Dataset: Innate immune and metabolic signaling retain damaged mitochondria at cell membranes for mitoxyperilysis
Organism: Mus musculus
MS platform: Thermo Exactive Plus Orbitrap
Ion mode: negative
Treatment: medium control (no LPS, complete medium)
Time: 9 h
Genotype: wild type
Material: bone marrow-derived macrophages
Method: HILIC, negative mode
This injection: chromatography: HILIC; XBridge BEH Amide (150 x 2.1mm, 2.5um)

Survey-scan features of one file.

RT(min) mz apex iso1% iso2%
18.98 141.0646 9.5e4 - -
18.98 778.0566 9.1e4 - -
18.98 319.0943 8.7e4 - -
18.98 288.0074 4.3e4 - -
18.98 483.0081 4.2e4 - -
19.01 230.5295 6.4e5 - -
19.01 310.9914 6.3e5 - -
19.01 644.9740 4.2e5 - -
19.01 622.9923 2.8e5 - -
19.01 726.9783 2.0e5 - -
19.01 560.9878 1.9e5 - -
19.01 351.9935 1.8e5 - -
19.01 656.9979 1.7e5 - -
19.01 642.9923 1.5e5 - -
19.01 140.9835 1.4e5 - -
19.01 480.9846 1.3e5 - -
19.01 140.9701 1.3e5 - -
19.01 574.9519 9.5e4 - -
19.01 412.9411 7.6e4 - -
19.01 335.0337 5.2e4 - -
19.01 66.9162 4.0e4 - -
19.05 402.9946 7.2e5 - -
19.05 113.0244 2.3e5 - -
19.05 127.9966 1.9e5 - -
19.05 236.0774 1.6e5 - -
19.05 484.0484 1.3e5 - -
19.05 295.0047 1.2e5 - -
19.05 427.0877 8.2e4 - -
19.05 140.9802 8.2e4 - -
19.05 125.9004 5.3e4 - -
19.09 681.9972 4.5e5 - -
19.09 319.0134 3.3e5 - -
19.09 396.9814 3.3e5 - -
19.09 471.1207 2.7e5 - -
19.09 553.1228 2.5e5 - -
19.09 140.9730 2.4e5 - -
19.09 574.9939 2.0e5 - -
19.09 448.0041 1.7e5 - -
19.09 329.0967 1.5e5 - -
19.09 403.1332 1.3e5 - -
19.09 717.1323 1.3e5 - -
19.09 97.0269 1.2e5 - -
19.09 313.9815 1.1e5 - -
19.09 179.0562 9.9e4 - -
19.09 201.0201 8.6e4 - -
19.09 318.0806 4.9e4 - -
19.09 402.0102 4.6e4 - -
19.09 156.0278 3.7e4 - -
19.09 140.7971 3.3e4 - -
19.13 635.1283 1.5e5 - -
19.13 144.0246 1.4e5 - -
19.13 341.1089 1.3e5 - -
19.13 492.9898 1.1e5 - -
19.13 581.8895 9.9e4 - -
19.13 278.9517 9.5e4 - -
19.13 128.0047 8.3e4 - -
19.13 250.0460 6.9e4 - -
19.13 221.0666 4.6e4 - -
19.13 612.0121 4.1e4 - -
19.17 279.4502 2.9e5 31 -
19.17 284.1250 2.3e5 - -
19.17 410.9454 1.7e5 - -
19.17 477.9875 1.2e5 - -
19.17 797.9641 1.1e5 - -
19.17 530.0062 8.6e4 - -
19.17 527.9696 8.1e4 - -
19.17 395.9849 7.6e4 - -
19.17 408.9445 6.6e4 - -
19.21 741.0738 3.0e5 121 -
19.21 340.0156 1.6e5 - -
19.21 620.0240 1.5e5 - -
19.21 422.0186 1.1e5 - -
19.21 282.9479 9.8e4 - -
19.21 347.0591 7.9e4 - -
19.21 117.9758 6.6e4 - -
19.21 141.1053 3.3e4 - -
19.21 261.9787 3.0e4 - -
19.21 514.9512 2.9e4 - -
19.25 225.0993 4.9e5 - -
19.25 764.0532 3.9e5 - -
19.25 328.9423 2.9e5 - -
19.25 442.0170 2.7e5 - -
19.25 91.6331 1.8e5 - -
19.25 427.0188 1.7e5 - -
19.25 465.1224 1.7e5 - -
19.25 233.1545 1.6e5 - -
19.25 283.9610 1.6e5 - -
19.25 482.2543 1.4e5 51 -
19.25 307.1023 1.4e5 - -
19.25 330.9376 1.3e5 - -
19.25 768.2191 1.3e5 - -
19.25 246.9392 1.2e5 - -
19.25 318.0335 1.2e5 - -
19.25 485.9805 1.1e5 - -
19.25 414.0371 1.0e5 - -
19.25 567.9846 9.7e4 - -
19.25 230.9799 9.3e4 - -
19.25 401.9971 8.8e4 - -
19.25 468.9454 6.6e4 - -
19.25 215.0514 3.5e4 - -
